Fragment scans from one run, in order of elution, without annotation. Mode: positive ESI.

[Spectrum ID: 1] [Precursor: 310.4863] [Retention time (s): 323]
#m/z	rel. int.
131.000	85
132.096	81
147.110	61
155.883	32
161.100	95
186.144	71
193.121	98
194.104	100
205.141	75
209.878	47
211.104	68
223.970	29
229.940	42
243.237	56
245.180	47
251.201	54
254.913	76
268.096	20
268.265	61
273.185	88
274.192	70
287.106	83
END

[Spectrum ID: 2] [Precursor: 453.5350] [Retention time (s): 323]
#m/z	rel. int.
137.109	70
140.005	70
202.134	61
211.926	100
265.017	62
298.939	82
321.958	52
329.108	67
333.043	59
360.920	62
363.040	61
370.289	67
372.252	79
392.034	87
405.224	92
411.153	61
413.259	54
417.275	72
420.275	43
439.266	48
450.170	43
451.919	84
END

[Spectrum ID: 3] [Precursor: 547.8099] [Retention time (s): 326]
#m/z	rel. int.
151.114	57
199.170	57
203.088	75
210.114	84
299.060	54
315.156	69
345.161	72
347.215	65
359.200	90
402.884	78
451.183	68
478.085	100
492.124	72
501.257	71
510.008	79
511.005	72
515.345	56
519.672	74
522.274	74
541.766	76
542.966	59
545.360	60
END

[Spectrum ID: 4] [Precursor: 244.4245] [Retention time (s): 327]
#m/z	rel. int.
120.076	15
127.093	53
135.004	56
142.063	100
146.828	47
151.003	43
154.023	7
162.081	21
166.977	62
171.025	31
183.127	52
184.175	75
204.016	38
209.941	71
225.183	62
226.215	53
227.109	76
227.175	90
227.196	69
228.201	72
242.301	69
END

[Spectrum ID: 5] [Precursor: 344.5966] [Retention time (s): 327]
#m/z	rel. int.
112.076	32
119.085	26
120.100	26
173.079	19
209.114	34
219.078	20
224.106	31
231.027	29
236.906	17
265.178	28
278.285	50
279.288	23
279.784	29
291.260	19
293.925	28
302.219	17
304.131	32
308.291	100
309.285	25
310.300	27
324.924	25
326.306	18
END

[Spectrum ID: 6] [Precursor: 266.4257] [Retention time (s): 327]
#m/z	rel. int.
120.065	100
160.988	85
168.005	75
195.993	85
201.004	72
END

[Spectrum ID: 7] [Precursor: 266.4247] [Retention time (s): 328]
#m/z	rel. int.
95.084	81
119.084	11
151.050	37
168.921	78
181.033	50
200.973	87
218.984	52
228.828	100
238.750	39
251.204	81
END

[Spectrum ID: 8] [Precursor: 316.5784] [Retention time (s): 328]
#m/z	rel. int.
183.100	66
197.136	74
202.813	48
209.051	56
210.963	62
259.136	100
268.268	38
270.266	54
282.275	46
296.228	70
300.796	28
314.318	59
END

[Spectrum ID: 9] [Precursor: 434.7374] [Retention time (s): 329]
#m/z	rel. int.
135.082	66
148.819	65
173.084	92
193.101	66
207.911	66
215.065	66
237.146	63
238.147	100
258.844	74
266.200	56
268.122	53
328.188	58
332.201	65
345.165	60
351.216	61
358.196	58
371.967	81
372.144	69
375.209	85
376.223	61
396.267	63
420.883	66
END

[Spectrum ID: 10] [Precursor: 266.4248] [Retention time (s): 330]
#m/z	rel. int.
89.039	94
121.096	76
168.074	56
203.917	39
209.054	52
213.077	35
229.126	65
236.967	100
247.140	67
264.168	81
END

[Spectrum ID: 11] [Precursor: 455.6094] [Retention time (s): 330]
#m/z	rel. int.
128.898	49
138.091	75
169.017	10
177.111	57
208.904	32
243.178	59
297.098	81
301.186	95
307.199	73
322.204	49
337.289	41
343.256	43
366.192	41
368.973	49
370.262	83
397.420	83
398.118	49
439.224	100
453.167	48
453.277	60
END

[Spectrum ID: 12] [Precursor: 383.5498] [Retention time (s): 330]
#m/z	rel. int.
119.047	70
163.006	73
196.099	73
209.877	73
261.225	59
263.161	62
270.983	100
282.292	95
289.162	61
298.987	96
315.010	57
318.792	73
322.293	75
343.880	59
345.971	82
352.145	91
357.191	64
361.279	70
366.257	71
367.194	84
381.194	79
381.232	91
END

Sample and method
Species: Homo sapiens
Acquired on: maXis
Method: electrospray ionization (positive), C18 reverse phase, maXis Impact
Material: skin swab
Clinical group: healthy
Extract: ethanol-water (1:1)
Dataset: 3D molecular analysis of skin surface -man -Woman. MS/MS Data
